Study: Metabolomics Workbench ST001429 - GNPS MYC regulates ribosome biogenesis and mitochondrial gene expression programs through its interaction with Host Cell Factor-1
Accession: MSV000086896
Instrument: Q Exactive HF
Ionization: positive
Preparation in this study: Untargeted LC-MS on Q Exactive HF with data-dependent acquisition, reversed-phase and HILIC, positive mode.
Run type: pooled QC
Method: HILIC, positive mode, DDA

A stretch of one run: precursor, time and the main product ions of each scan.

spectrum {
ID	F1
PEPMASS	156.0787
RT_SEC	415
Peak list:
Peak: 138.0748 / 1.00
Peak: 96.0637 / 0.12
Peak: 95.0604 / 0.05
}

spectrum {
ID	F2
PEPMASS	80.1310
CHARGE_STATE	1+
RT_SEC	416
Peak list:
Peak: 62.0890 / 1.00
Peak: 61.0920 / 0.43
Peak: 62.0949 / 0.39
}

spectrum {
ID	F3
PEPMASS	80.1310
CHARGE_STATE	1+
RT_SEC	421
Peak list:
Peak: 62.0888 / 1.00
Peak: 61.0921 / 0.46
}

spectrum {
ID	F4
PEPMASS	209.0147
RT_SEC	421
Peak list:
Peak: 209.0148 / 1.00
Peak: 110.0840 / 0.19
Peak: 109.0761 / 0.14
Peak: 82.0526 / 0.06
Peak: 80.9480 / 0.03
Peak: 84.9596 / 0.03
Peak: 84.9650 / 0.02
Peak: 126.1231 / 0.02
Peak: 52.9040 / 0.02
Peak: 74.0948 / 0.01
Peak: 117.9640 / 0.01
}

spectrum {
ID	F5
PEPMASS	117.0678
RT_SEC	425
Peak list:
Peak: 71.0686 / 1.00
Peak: 70.0653 / 0.29
}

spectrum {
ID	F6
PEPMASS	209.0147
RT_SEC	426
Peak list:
Peak: 209.0148 / 1.00
Peak: 110.0841 / 0.16
Peak: 109.0760 / 0.14
Peak: 82.0527 / 0.05
Peak: 132.1210 / 0.03
Peak: 63.9092 / 0.03
Peak: 74.0980 / 0.03
}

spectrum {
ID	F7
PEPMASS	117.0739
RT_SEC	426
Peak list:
Peak: 71.0685 / 1.00
Peak: 117.0742 / 0.39
Peak: 70.0652 / 0.31
}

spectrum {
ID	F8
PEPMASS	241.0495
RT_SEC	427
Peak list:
Peak: 200.0232 / 1.00
Peak: 218.0338 / 0.38
Peak: 172.0275 / 0.15
Peak: 70.0654 / 0.14
Peak: 84.9595 / 0.10
Peak: 190.0386 / 0.09
Peak: 130.0771 / 0.08
Peak: 158.9985 / 0.07
Peak: 58.0151 / 0.07
Peak: 162.8100 / 0.07
}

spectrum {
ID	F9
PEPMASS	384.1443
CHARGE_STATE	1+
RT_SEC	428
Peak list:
Peak: 287.0914 / 1.00
Peak: 269.0810 / 0.67
Peak: 172.0286 / 0.11
Peak: 384.1442 / 0.09
Peak: 190.0392 / 0.07
Peak: 310.1065 / 0.05
Peak: 251.0695 / 0.04
}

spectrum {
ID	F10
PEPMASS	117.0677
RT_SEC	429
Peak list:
Peak: 71.0685 / 1.00
Peak: 70.0652 / 0.28
}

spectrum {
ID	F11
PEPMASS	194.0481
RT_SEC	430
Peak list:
Peak: 70.0653 / 1.00
Peak: 135.0441 / 0.36
Peak: 194.0486 / 0.23
Peak: 58.0655 / 0.14
}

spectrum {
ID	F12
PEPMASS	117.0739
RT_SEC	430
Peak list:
Peak: 71.0685 / 1.00
Peak: 117.0741 / 0.41
Peak: 70.0652 / 0.29
}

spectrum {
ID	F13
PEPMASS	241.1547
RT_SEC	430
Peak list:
Peak: 241.1548 / 1.00
Peak: 200.0230 / 0.52
Peak: 218.0341 / 0.16
Peak: 70.0652 / 0.10
Peak: 84.9599 / 0.07
Peak: 190.0389 / 0.06
Peak: 172.0286 / 0.03
Peak: 196.0986 / 0.03
Peak: 154.0875 / 0.03
Peak: 185.9619 / 0.02
Peak: 82.9141 / 0.02
Peak: 154.0162 / 0.02
Peak: 156.9223 / 0.02
Peak: 62.9896 / 0.02
}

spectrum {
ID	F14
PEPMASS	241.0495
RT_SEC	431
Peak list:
Peak: 200.0232 / 1.00
Peak: 218.0336 / 0.27
Peak: 70.0653 / 0.21
Peak: 84.9596 / 0.09
Peak: 172.0284 / 0.08
Peak: 154.0175 / 0.06
Peak: 190.0388 / 0.06
Peak: 155.8102 / 0.05
Peak: 146.1027 / 0.05
}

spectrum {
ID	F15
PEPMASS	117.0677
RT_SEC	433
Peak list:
Peak: 71.0685 / 1.00
Peak: 70.0652 / 0.30
}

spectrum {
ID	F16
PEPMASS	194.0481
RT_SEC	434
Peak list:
Peak: 70.0652 / 1.00
Peak: 135.0441 / 0.83
Peak: 58.0654 / 0.30
Peak: 194.0482 / 0.27
}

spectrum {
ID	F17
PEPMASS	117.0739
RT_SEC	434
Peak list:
Peak: 71.0685 / 1.00
Peak: 117.0741 / 0.39
Peak: 70.0652 / 0.31
}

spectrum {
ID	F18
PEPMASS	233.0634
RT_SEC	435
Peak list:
Peak: 233.0632 / 1.00
Peak: 125.0710 / 0.19
Peak: 215.1031 / 0.06
Peak: 60.9483 / 0.04
Peak: 210.0022 / 0.04
}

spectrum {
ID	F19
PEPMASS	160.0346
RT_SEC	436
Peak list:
Peak: 160.0346 / 1.00
Peak: 99.0552 / 0.11
Peak: 72.0809 / 0.10
Peak: 142.0977 / 0.09
Peak: 157.0703 / 0.05
Peak: 137.0581 / 0.05
}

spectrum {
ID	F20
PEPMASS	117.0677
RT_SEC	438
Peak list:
Peak: 71.0685 / 1.00
Peak: 70.0653 / 0.29
}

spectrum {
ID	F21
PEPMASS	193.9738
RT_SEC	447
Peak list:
Peak: 135.0441 / 1.00
Peak: 58.0654 / 0.37
Peak: 111.8958 / 0.04
}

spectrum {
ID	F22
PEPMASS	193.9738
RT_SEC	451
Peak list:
Peak: 135.0442 / 1.00
Peak: 58.0655 / 0.40
}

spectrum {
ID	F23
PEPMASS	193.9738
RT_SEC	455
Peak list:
Peak: 135.0441 / 1.00
Peak: 58.0655 / 0.38
Peak: 152.9469 / 0.04
}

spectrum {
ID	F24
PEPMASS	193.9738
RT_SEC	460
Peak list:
Peak: 135.0442 / 1.00
Peak: 58.0655 / 0.37
}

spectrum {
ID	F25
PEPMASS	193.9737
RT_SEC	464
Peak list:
Peak: 135.0441 / 1.00
Peak: 58.0655 / 0.40
}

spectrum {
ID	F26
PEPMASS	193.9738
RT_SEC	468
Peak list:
Peak: 135.0440 / 1.00
Peak: 58.0655 / 0.36
Peak: 170.9555 / 0.05
}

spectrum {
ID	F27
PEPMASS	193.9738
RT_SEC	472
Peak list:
Peak: 135.0441 / 1.00
Peak: 58.0654 / 0.39
}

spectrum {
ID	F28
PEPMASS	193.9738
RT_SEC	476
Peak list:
Peak: 135.0441 / 1.00
Peak: 58.0655 / 0.34
}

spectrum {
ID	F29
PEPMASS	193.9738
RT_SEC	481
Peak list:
Peak: 135.0441 / 1.00
Peak: 58.0655 / 0.36
Peak: 61.9832 / 0.04
}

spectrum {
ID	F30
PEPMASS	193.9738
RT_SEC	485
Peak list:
Peak: 135.0441 / 1.00
Peak: 58.0655 / 0.36
}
